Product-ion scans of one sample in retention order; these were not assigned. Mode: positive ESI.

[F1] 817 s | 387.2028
213.0789 100
387.1978 40
195.0705 34
369.1875 16
72.0828 7
152.0676 7
369.1274 6
228.1311 5
231.0954 5
128.0723 5
281.0672 5
277.0970 5
84.0457 5
86.0978 4
177.0659 4
172.0540 4
209.0855 3
117.1036 3

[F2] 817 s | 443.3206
185.1619 100
213.1623 82
231.1746 65
86.0963 47
72.0829 43
144.1012 33
312.2191 28
183.1152 16
312.2375 15
227.1745 9
55.0586 8
132.0977 7
280.0885 7
243.1630 7
425.1248 7
298.1180 5
267.2039 5
254.0970 5
251.0937 5
249.1519 5
218.0817 5
107.0570 4
425.1816 4
407.1970 4
282.1827 4
69.0715 3
213.1137 3
91.0489 3

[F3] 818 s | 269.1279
223.1204 100
167.0717 70
181.0850 50
196.1107 40
180.0792 38
251.1165 33
182.0849 28
183.0907 20
206.0915 18
208.0971 16
168.0740 16
166.0648 15
207.0920 15
154.0654 14
269.1242 11
241.1294 11
191.0714 10
204.0786 9
205.0842 7
193.0743 6
140.0510 6
139.0546 5
195.0900 5
192.0726 4
179.0623 4
128.0490 4
178.0710 3
152.0580 3

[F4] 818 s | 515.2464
144.1013 100
307.1643 75
136.0757 23
70.0663 19
209.0873 12
497.1554 11
400.1831 11
181.0971 8
119.0464 8
479.0793 8
382.1658 7
497.2807 6
147.0477 5
178.0588 5
240.1395 4
497.2036 4
193.1005 4
344.1584 3

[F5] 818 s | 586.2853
453.2393 100
341.1790 77
334.1623 45
316.1684 42
253.1227 40
226.1147 37
207.1017 36
200.1122 29
120.0783 27
219.1523 25
481.2555 24
368.2032 21
253.1160 20
120.0890 20
514.1642 19
235.1067 17
200.0623 16
70.0670 14
217.0955 12
213.1317 12
438.1912 12
436.2112 12
162.0961 11
141.0941 10
316.1449 10
103.0554 8
101.0822 8
99.0494 8
72.0829 8
144.0997 7
481.2208 6
324.1583 5
243.1010 4
231.1322 4
168.1017 4

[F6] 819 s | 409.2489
409.2517 100
250.1627 22
136.0777 20
203.0889 10
179.0603 8
345.1777 8
143.0834 8
296.1536 8
96.0426 5
351.0958 5
194.0952 5
120.0839 4
268.0766 4
145.0632 4
250.1106 4
249.1513 4
72.0824 4
183.1139 4
148.0354 3
278.1646 3
251.1172 3
107.0446 3
97.0479 3
200.1662 2
194.0303 2
155.1214 2
250.1416 2
259.1089 1
213.0756 1
212.1373 1
86.0990 1
189.0605 1
149.1106 1
72.0867 1

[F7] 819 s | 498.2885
409.2497 100
86.0986 76
270.1465 75
381.2501 64
229.1516 50
383.2337 47
197.1207 43
296.1626 35
274.1785 29
157.1293 24
367.1750 19
363.1325 19
72.0840 15
318.1694 14
129.1022 12
324.1894 11
220.1017 11
480.1765 11
480.2291 11
84.0459 9
207.1464 7
69.0771 6
133.0688 6
480.2647 6
480.2894 6
143.1234 5
258.0809 4
55.0577 4

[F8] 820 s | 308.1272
222.0899 100
193.0856 16
144.0760 11
192.0811 9
262.1334 9
167.0740 9
165.0698 9
79.0570 8
191.0713 7
180.0966 7
107.0716 6
177.0650 5
87.0471 5
144.0464 5
141.0589 5
96.0802 4
204.0846 4
194.0916 4
174.0908 4
162.0683 3

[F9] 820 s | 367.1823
254.1024 100
349.2340 48
155.0335 46
206.0480 37
177.0612 34
146.1040 27
137.0621 26
147.0429 23
165.9577 21
349.1628 18
349.2023 18
309.1393 17
252.0764 15
193.0790 13
190.0339 13
167.0562 12
167.0684 12
136.0424 11
236.0771 10
192.0577 9
308.1347 8
321.1594 6
72.0795 5
233.0932 5
217.1428 5
210.1256 5
208.0991 5
181.0799 4
158.0537 4
142.1270 4

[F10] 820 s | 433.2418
177.1010 100
86.0970 79
120.0824 67
128.1099 40
148.0620 34
387.1285 31
271.0947 26
263.1351 26
398.2011 24
189.0614 22
231.1093 18
214.1167 14
261.1313 13
148.0397 10
137.0575 9
205.0905 9
389.2571 8
354.1115 7

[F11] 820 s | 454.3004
436.1907 100
72.0834 67
86.0986 44
162.0988 37
197.1252 27
152.1059 24
55.0654 21
214.1213 21
436.1229 20
107.0512 20
197.1368 13
69.0771 12
98.0623 9
392.1862 9
389.0344 9
324.1863 9
318.1417 9
307.1327 8
223.1502 7
208.1011 7
110.0558 5
84.0465 4

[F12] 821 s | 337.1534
264.1336 100
203.0919 41
144.1023 41
120.0792 40
319.1289 26
136.0791 23
169.0316 22
131.0521 17
294.1194 17
72.0823 16
128.1043 16
91.0510 16
190.0813 15
196.0722 14
119.0481 13
182.0812 13
162.0611 12
149.0976 12
250.1263 11
201.1066 10
107.0512 10
166.0950 9
156.0975 9
119.0828 8
110.0529 8
110.0677 8
86.0966 7
120.0867 5
291.1319 4
273.1468 4
263.1362 4
55.0566 4
169.0820 3
160.9805 3

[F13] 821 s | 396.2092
396.2084 100
283.1250 48
170.0373 14
378.2595 11
237.1799 10
306.2551 10
264.0663 9
176.0720 9
378.2166 8
70.0665 7
265.1213 6
253.1166 6
108.0911 6
152.1094 6
179.1036 5
168.1136 5
151.1206 5
246.1515 4
190.1642 4
105.0620 4
180.0615 4
95.0472 4
378.1154 4
165.0871 4
141.0740 3
129.0677 3
260.1082 3
169.1288 2
154.0948 2
134.0964 2
110.0714 2
378.1854 2
81.0736 2
324.2675 2
299.1691 2
246.2334 1

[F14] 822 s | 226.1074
112.0377 100
94.0280 63
180.1002 27
69.0709 19
66.0361 13
193.9884 7
208.0865 7
208.0963 5
73.0676 5
158.0598 4
136.0728 4
84.0393 3
67.0222 3
55.0550 3
185.0476 3

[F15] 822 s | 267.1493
249.1366 100
233.1046 24
267.1494 17
147.0876 14
175.0841 10
219.0836 8
234.1096 7
191.0697 7
171.0890 6
206.0936 5
231.0967 5
176.0932 5
180.0955 4
132.0648 3
91.0581 3
165.0770 3

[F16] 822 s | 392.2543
86.0977 100
199.1804 98
227.1787 36
149.0220 23
150.0252 12
279.1715 12
166.0864 10
120.0819 10
69.0716 9
374.1701 6
374.1908 6
279.1378 5
149.0665 5
317.1040 4
310.0865 4
275.1129 3
178.0882 3

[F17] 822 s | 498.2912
86.0972 100
409.2435 60
296.1598 48
383.2265 45
381.2451 45
197.1295 29
225.1223 29
203.1383 28
157.1321 24
268.1613 20
270.1357 18
270.1568 15
409.2691 13
214.1284 11
408.1742 9
84.0490 7
480.2716 7
480.3079 7
401.2200 6
381.2765 6
213.1191 6
355.2329 6
183.1051 6
235.1184 5
229.1560 5
452.1499 4
185.1129 4
381.2200 4
166.0881 4
355.1811 4
242.1458 3

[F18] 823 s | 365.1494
365.1515 100
319.1427 14
275.1229 10
347.1487 9
261.1426 9
289.1443 9
261.1082 7
347.1295 7
279.1141 6
208.0706 6
259.1214 6
220.0901 6
291.1438 6
263.1156 5
262.1091 5
207.0885 5
316.1298 5
152.0693 5
222.1215 4
208.0980 4
308.1116 4
307.1101 4
305.0894 4
295.0907 4
291.1162 4
290.1515 4
276.0924 4
273.1153 4
347.1903 3
190.0524 3
181.0790 3
163.0399 3
287.1149 3
258.1170 3
250.1180 3
245.1119 3

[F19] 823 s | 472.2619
86.0965 100
261.1467 92
454.2091 92
228.1360 58
184.1312 48
325.1830 46
341.2269 38
148.0685 35
390.1359 32
120.0845 32
326.1368 23
212.1315 21
408.1443 19
144.1011 19
210.1163 19
325.2060 17
180.1060 17
226.1410 14
212.1223 14
200.1292 14
129.0982 11
215.1312 9
214.0707 9
170.0809 8
99.0416 6
270.1532 5
224.1167 5
195.0370 4
167.1187 4
99.0486 3

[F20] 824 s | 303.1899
144.1023 100
259.0820 61
86.0977 46
261.1040 45
169.0725 35
243.0818 25
186.0675 25
206.0831 24
230.0858 21
132.1004 18
69.0731 16
168.0779 16
135.0828 14
245.1042 13
105.0666 12
231.0833 12
91.0573 10
138.0290 9
231.1006 9
76.0468 9
117.0517 9
187.0805 8
145.0644 7
103.0525 6
229.0888 6
189.0963 5
179.0753 5
172.1040 5
119.0435 4
88.0409 4
76.0403 3
72.9387 3
275.1072 3

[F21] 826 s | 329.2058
86.0964 100
184.1315 39
98.9856 34
99.0469 32
212.1275 27
166.1244 24
80.9706 17
71.0529 13
163.0343 10
311.1437 9
72.0821 9
174.1020 7
168.0660 7
139.0756 6
136.0811 6
223.0658 6
221.0574 6
213.0859 6
182.1138 5
182.1317 5
70.0693 5
301.1238 5
118.0823 4
210.0693 4
91.0624 4
144.0693 3

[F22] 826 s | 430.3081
86.0977 100
157.1330 69
158.1347 51
245.1797 49
246.1812 43
87.1007 36
186.1322 28
185.1228 27
299.2118 21
200.1767 11
254.1870 11
185.1320 10
283.1307 10
69.0693 10
298.2020 7
253.1946 6
412.2660 6
172.0926 6
369.2398 6
231.1602 5
227.1737 5
430.3085 4
72.0823 4
359.2862 4
158.1100 4
156.0975 4
120.0782 3

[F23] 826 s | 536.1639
281.0527 100
536.1609 34
265.0202 32
415.0320 24
503.0866 22
147.0640 19
518.1948 18
503.1092 18
326.9950 15
415.0496 15
518.1575 12
492.1563 12
207.0359 11
447.2120 11
326.9686 11
341.0082 10
341.0296 10
519.1201 9
162.1033 8
333.0951 7
326.9567 7
503.1265 6
393.2054 5
342.1637 5

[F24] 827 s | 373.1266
252.9630 100
269.0018 87
357.0583 69
137.0622 58
373.1274 55
187.0733 39
73.0485 38
266.9997 37
175.0723 35
283.0538 34
268.9832 31
267.9957 27
267.0122 23
151.0783 20
281.0705 18
355.1148 18
74.0490 17
327.2185 17
250.9832 15
189.0726 15
283.0365 14
205.0537 14
327.2428 13
180.9614 13
319.2352 13
172.0802 12
169.0808 12
299.0863 12
151.0667 12
265.0215 12
144.0530 11
132.0956 11
201.0528 10
198.1160 10
70.0631 10
178.0807 10

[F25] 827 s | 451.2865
451.2810 100
338.1998 41
225.1230 15
292.2029 11
433.1513 8
320.2026 6
86.0942 4
237.1203 4
337.2115 4
132.1070 4
206.1251 4
292.1865 4
333.1345 3
208.0942 3
207.1263 3
338.2425 2
120.0853 2
162.0595 2
228.0574 2
225.1385 2
405.1605 2

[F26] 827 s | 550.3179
213.1192 100
532.1296 65
532.2811 65
532.1848 22
509.1158 21
86.0989 16
70.0702 14
306.1912 12
165.0954 12
255.0316 11
209.0797 10
116.0707 10
361.1345 9
301.0775 8
292.0635 8
266.0944 8
251.1084 7
197.1251 7
235.1079 4

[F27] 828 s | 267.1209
193.1291 100
80.0491 52
233.1115 24
183.1148 22
249.1096 19
136.0070 19
127.0593 18
108.0427 12
235.0028 12
221.0648 12
53.0448 12
77.0412 11
150.0832 10
99.0458 8
204.1118 6
150.0425 5
150.0581 5
149.0657 5
147.0874 5

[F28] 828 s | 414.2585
72.0827 100
198.1125 77
188.1221 28
152.1033 28
217.1395 28
184.1489 27
99.0491 26
217.1567 25
170.1114 21
283.1852 20
70.0686 20
118.0877 19
183.1472 19
124.0713 18
116.0702 17
255.1318 16
86.0929 15
197.1209 11
326.1305 11
180.0985 11
169.0921 10
55.0615 10
297.1830 10
291.1127 10
99.0404 10
128.0907 9
219.0874 9
217.0929 9
211.1415 9
190.1084 8
396.2842 8
396.1971 8
284.1205 7
124.0383 7
71.0720 6
197.1407 6

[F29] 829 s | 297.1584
281.0490 100
267.1093 92
297.1579 86
248.9917 72
265.0156 57
207.0306 37
191.0018 34
282.1390 32
81.0356 26
151.0424 20
223.0763 19
73.0474 18
188.0944 16
248.9743 16
155.0506 13
215.1148 13
136.0706 8
82.0355 8
178.9964 8
145.0960 7
188.9819 7
178.0646 6
155.0810 6
266.9957 6
138.0636 6
138.0954 6
133.0119 5
130.0902 5
77.0398 5
207.0967 5
205.0202 5
72.0789 5
196.1088 5
265.0360 5
176.9950 5
160.9590 5

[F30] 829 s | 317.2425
299.1533 100
253.1081 97
299.0935 80
159.0605 51
128.0620 49
271.1528 48
158.1124 47
165.0744 45
239.1248 36
203.1020 33
271.1610 29
120.0795 29
241.0985 27
86.0967 27
130.0698 26
223.0975 26
212.0736 25
152.1086 21
130.0315 20
253.1244 18
107.0520 18
213.0561 17
192.1105 16
175.0885 15
167.0558 15
136.0729 13
105.0717 12
55.0566 9
169.0582 8
122.0986 6
91.0597 6

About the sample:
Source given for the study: vinegar
Acquired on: Agilent 5977B,  TripleTOF5600
Material: commercial vinegar
Data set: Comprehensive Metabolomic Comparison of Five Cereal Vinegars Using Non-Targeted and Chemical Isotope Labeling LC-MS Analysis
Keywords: GC-MS, LC-MS
